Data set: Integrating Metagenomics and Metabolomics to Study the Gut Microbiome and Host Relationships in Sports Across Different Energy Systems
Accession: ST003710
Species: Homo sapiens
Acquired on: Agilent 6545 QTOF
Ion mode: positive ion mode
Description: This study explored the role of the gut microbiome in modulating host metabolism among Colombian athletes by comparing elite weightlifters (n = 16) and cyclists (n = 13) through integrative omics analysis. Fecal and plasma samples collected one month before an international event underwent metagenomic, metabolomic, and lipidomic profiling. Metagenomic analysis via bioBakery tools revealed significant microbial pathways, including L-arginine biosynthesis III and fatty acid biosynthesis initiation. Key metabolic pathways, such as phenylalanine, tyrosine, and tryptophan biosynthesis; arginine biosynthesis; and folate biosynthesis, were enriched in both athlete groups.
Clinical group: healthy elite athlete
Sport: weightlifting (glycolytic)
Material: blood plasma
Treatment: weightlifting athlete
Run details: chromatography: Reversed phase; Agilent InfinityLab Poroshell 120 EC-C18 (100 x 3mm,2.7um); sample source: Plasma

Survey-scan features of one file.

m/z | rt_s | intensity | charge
128.950 | 496 | 1.6e3 | -
225.197 | 497 | 2.6e3 | -
67.998 | 497 | 1.3e3 | -
718.280 | 498 | 1.6e3 | 2
288.290 | 499 | 1.5e3 | -
98.951 | 499 | 1.4e3 | -
536.334 | 499 | 1.4e3 | -
225.149 | 499 | 1.4e3 | -
289.217 | 500 | 2.4e3 | -
97.953 | 500 | 1.5e3 | -
737.840 | 500 | 1.2e3 | -
416.316 | 501 | 3.3e3 | 1
99.959 | 501 | 1.4e3 | -
260.168 | 503 | 1.4e3 | -
249.222 | 505 | 3.9e3 | 1
116.974 | 505 | 1.5e3 | -
305.048 | 507 | 2.8e3 | -
321.092 | 507 | 1.8e3 | -
122.054 | 507 | 1.4e3 | -
149.060 | 507 | 1.3e3 | -
233.118 | 508 | 2.0e3 | -
273.110 | 508 | 1.7e3 | -
165.055 | 508 | 1.5e3 | -
387.254 | 510 | 2.4e3 | -
285.290 | 510 | 1.8e3 | -
883.657 | 511 | 4.2e3 | -
883.858 | 511 | 3.8e3 | -
883.456 | 511 | 2.5e3 | 2
883.355 | 511 | 1.8e3 | -
987.723 | 511 | 1.6e3 | 3
889.356 | 511 | 1.2e3 | -
883.558 | 512 | 4.3e3 | -
365.277 | 512 | 3.3e3 | -
1079.179 | 512 | 3.1e3 | 2
981.280 | 512 | 3.0e3 | 2
981.666 | 512 | 2.0e3 | -
1079.053 | 512 | 1.9e3 | 2
982.116 | 512 | 1.7e3 | -
1088.434 | 512 | 1.4e3 | -
981.950 | 513 | 8.3e3 | -
